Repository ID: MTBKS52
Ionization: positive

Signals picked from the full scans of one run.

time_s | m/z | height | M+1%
993 | 722.723 | 9.9e0 | -
994 | 636.642 | 4.3e1 | -
994 | 660.646 | 3.7e1 | -
994 | 537.513 | 2.0e1 | -
994 | 612.533 | 1.7e1 | -
994 | 149.028 | 1.3e1 | -
994 | 716.704 | 1.2e1 | -
994 | 522.507 | 2.5e1 | -
994 | 676.679 | 2.1e1 | -
994 | 689.675 | 1.5e1 | -
994 | 141.000 | 1.3e1 | -
994 | 142.994 | 7.8e0 | -
994 | 113.017 | 7.1e0 | -
995 | 538.532 | 4.1e1 | -
995 | 634.625 | 3.5e1 | -
995 | 143.962 | 2.7e1 | -
995 | 690.693 | 2.1e1 | -
995 | 301.164 | 1.3e1 | -
995 | 734.741 | 8.8e0 | -
995 | 110.022 | 8.1e0 | -
995 | 407.341 | 7.1e0 | -
995 | 524.527 | 3.3e1 | -
995 | 567.578 | 2.6e1 | -
995 | 406.343 | 2.2e1 | -
995 | 619.445 | 1.6e1 | -
995 | 223.995 | 1.1e1 | -
996 | 139.990 | 2.6e1 | -
996 | 111.523 | 1.1e1 | -
996 | 449.375 | 6.7e0 | -
997 | 564.557 | 3.9e1 | 49
997 | 612.650 | 1.6e1 | -
997 | 544.480 | 1.0e1 | -
998 | 650.652 | 3.9e1 | -
998 | 634.629 | 3.9e1 | -
998 | 604.595 | 3.9e1 | -
998 | 485.380 | 1.4e1 | -
998 | 124.090 | 1.1e1 | -
998 | 581.576 | 2.0e1 | -
998 | 102.091 | 1.1e1 | -
999 | 616.582 | 3.1e1 | -
999 | 105.958 | 1.6e1 | -
999 | 466.442 | 1.2e1 | -
999 | 571.601 | 9.1e0 | -
999 | 632.607 | 3.5e1 | -
999 | 579.569 | 2.9e1 | -
999 | 540.546 | 2.8e1 | -
999 | 522.503 | 2.5e1 | -
1000 | 592.575 | 3.7e1 | -
1000 | 648.643 | 3.6e1 | -
1000 | 577.549 | 2.4e1 | -
1000 | 570.590 | 1.8e1 | -
1000 | 630.603 | 1.6e1 | -
1000 | 513.531 | 1.0e1 | -
1000 | 699.682 | 9.4e0 | -
1000 | 505.470 | 8.1e0 | -
1000 | 783.585 | 3.7e1 | -
1000 | 496.500 | 2.1e1 | -
1000 | 498.496 | 1.8e1 | -
1000 | 603.558 | 1.8e1 | -
1000 | 572.519 | 1.6e1 | -
1000 | 533.492 | 1.4e1 | -
1001 | 660.647 | 2.6e1 | -
1001 | 508.488 | 2.0e1 | -
1001 | 513.521 | 1.5e1 | -
1001 | 395.322 | 1.3e1 | -
1001 | 136.025 | 1.0e1 | -
1001 | 141.000 | 9.1e0 | -
1001 | 711.645 | 9.1e0 | -
1001 | 499.525 | 7.1e0 | -
1001 | 604.579 | 3.6e1 | -
1001 | 624.639 | 2.5e1 | -
1001 | 534.491 | 2.1e1 | -
1001 | 600.557 | 2.0e1 | -
1001 | 265.973 | 1.1e1 | -
1001 | 243.887 | 1.0e1 | -
1002 | 662.667 | 3.1e1 | -
1002 | 686.654 | 2.4e1 | -
1002 | 563.528 | 2.2e1 | -
1002 | 171.149 | 9.1e0 | -
1002 | 724.664 | 6.1e0 | -
1002 | 338.348 | 3.9e1 | 26
1002 | 609.623 | 2.5e1 | -
1002 | 512.516 | 2.2e1 | -
1002 | 170.101 | 1.7e1 | -
1002 | 518.477 | 1.6e1 | -
1002 | 541.559 | 1.6e1 | -
1002 | 637.660 | 1.5e1 | -
1002 | 702.699 | 1.4e1 | -
1003 | 103.963 | 3.3e1 | -
1003 | 730.711 | 1.4e1 | -
1003 | 589.536 | 1.4e1 | -
1003 | 139.991 | 1.3e1 | -
1003 | 580.577 | 4.9e1 | -
1003 | 606.609 | 4.3e1 | 63
1003 | 273.175 | 4.2e1 | -
1003 | 548.523 | 3.0e1 | -
1003 | 510.502 | 2.3e1 | -
1003 | 628.575 | 2.1e1 | -
1003 | 698.649 | 1.2e1 | -
1003 | 439.410 | 7.1e0 | -
1004 | 564.552 | 4.6e1 | -
1004 | 568.580 | 3.6e1 | -
1004 | 217.114 | 2.2e1 | -
1004 | 670.633 | 1.7e1 | -
1004 | 129.988 | 1.6e1 | -
1004 | 707.671 | 1.0e1 | -
1004 | 645.601 | 2.1e1 | -
1004 | 572.502 | 1.7e1 | -
1004 | 129.994 | 1.4e1 | -
1005 | 578.568 | 4.3e1 | -
1005 | 566.558 | 3.8e1 | -
1005 | 182.195 | 3.5e1 | -
1005 | 538.528 | 3.4e1 | -
1005 | 648.646 | 2.9e1 | -
1005 | 526.537 | 2.9e1 | -
1005 | 498.505 | 1.9e1 | -
1005 | 526.441 | 1.7e1 | -
1005 | 521.478 | 1.6e1 | -
1005 | 145.970 | 7.1e0 | -
1005 | 590.566 | 4.2e1 | 53
1005 | 634.621 | 3.5e1 | -
1005 | 630.588 | 2.8e1 | -
1005 | 581.578 | 2.5e1 | -
1005 | 588.550 | 2.3e1 | -
1005 | 482.465 | 2.0e1 | -
1005 | 157.090 | 7.1e0 | -
1005 | 708.740 | 6.4e0 | -
1006 | 602.559 | 3.0e1 | -
1006 | 158.968 | 1.3e1 | -
1006 | 640.690 | 1.0e1 | -
1006 | 139.996 | 1.0e1 | -
1006 | 620.612 | 4.2e1 | 65
1006 | 103.958 | 2.5e1 | -
1007 | 610.619 | 3.6e1 | -
1007 | 565.551 | 1.8e1 | -
1007 | 509.491 | 1.5e1 | -
1007 | 110.023 | 8.1e0 | -
1007 | 662.646 | 3.6e1 | -
1007 | 674.659 | 2.7e1 | -
1008 | 541.127 | 4.5e1 | 53
1008 | 414.276 | 4.5e1 | -
1008 | 566.572 | 4.5e1 | -
1008 | 619.590 | 2.2e1 | -
1008 | 496.492 | 1.8e1 | -
1008 | 550.184 | 1.8e1 | -
1008 | 142.099 | 6.7e0 | -
1008 | 651.646 | 3.2e1 | -
1008 | 574.533 | 2.4e1 | -
1008 | 534.501 | 2.4e1 | -
1008 | 577.544 | 2.1e1 | -
1008 | 647.635 | 2.1e1 | -
1008 | 601.543 | 1.5e1 | -
1009 | 568.586 | 3.0e1 | -
1009 | 522.504 | 2.6e1 | -
1009 | 670.610 | 1.7e1 | -
1009 | 575.409 | 9.1e0 | -
1009 | 618.601 | 3.5e1 | -
1009 | 182.195 | 3.1e1 | -
1009 | 604.592 | 2.9e1 | -
1009 | 567.560 | 2.4e1 | -
1009 | 392.289 | 1.8e1 | -
1010 | 654.616 | 2.5e1 | -
1010 | 520.493 | 2.0e1 | -
1010 | 112.021 | 1.5e1 | -
1010 | 648.627 | 3.9e1 | -
1010 | 675.653 | 1.2e1 | -
1010 | 488.368 | 9.1e0 | -
1011 | 582.595 | 4.6e1 | -
1011 | 624.628 | 2.9e1 | -
1011 | 581.589 | 2.5e1 | -
1011 | 539.534 | 1.9e1 | -
1011 | 714.695 | 1.4e1 | -
1011 | 170.102 | 1.3e1 | -
1011 | 505.447 | 9.1e0 | -
1011 | 605.591 | 2.7e1 | -
1011 | 676.681 | 2.4e1 | -
1011 | 508.492 | 2.2e1 | -
1011 | 560.516 | 1.9e1 | -
1011 | 339.350 | 1.2e1 | -
1012 | 594.586 | 4.3e1 | 57
1012 | 554.567 | 3.6e1 | -
1012 | 102.087 | 2.3e1 | -
1012 | 672.657 | 2.0e1 | -
1012 | 628.572 | 1.7e1 | -
1012 | 528.542 | 1.1e1 | -
1012 | 610.623 | 4.2e1 | -
1012 | 524.524 | 3.7e1 | -
1012 | 618.595 | 3.6e1 | -
1012 | 651.663 | 2.4e1 | -
1012 | 443.342 | 1.7e1 | -
1012 | 690.696 | 1.7e1 | -
1012 | 547.490 | 1.4e1 | -
1012 | 105.960 | 1.0e1 | -
1013 | 538.538 | 5.0e1 | -
1013 | 536.510 | 3.3e1 | -
1013 | 621.614 | 3.1e1 | -
1013 | 414.269 | 1.9e1 | -
1013 | 583.596 | 1.7e1 | -
1013 | 708.756 | 1.0e1 | -
1013 | 661.625 | 1.7e1 | -
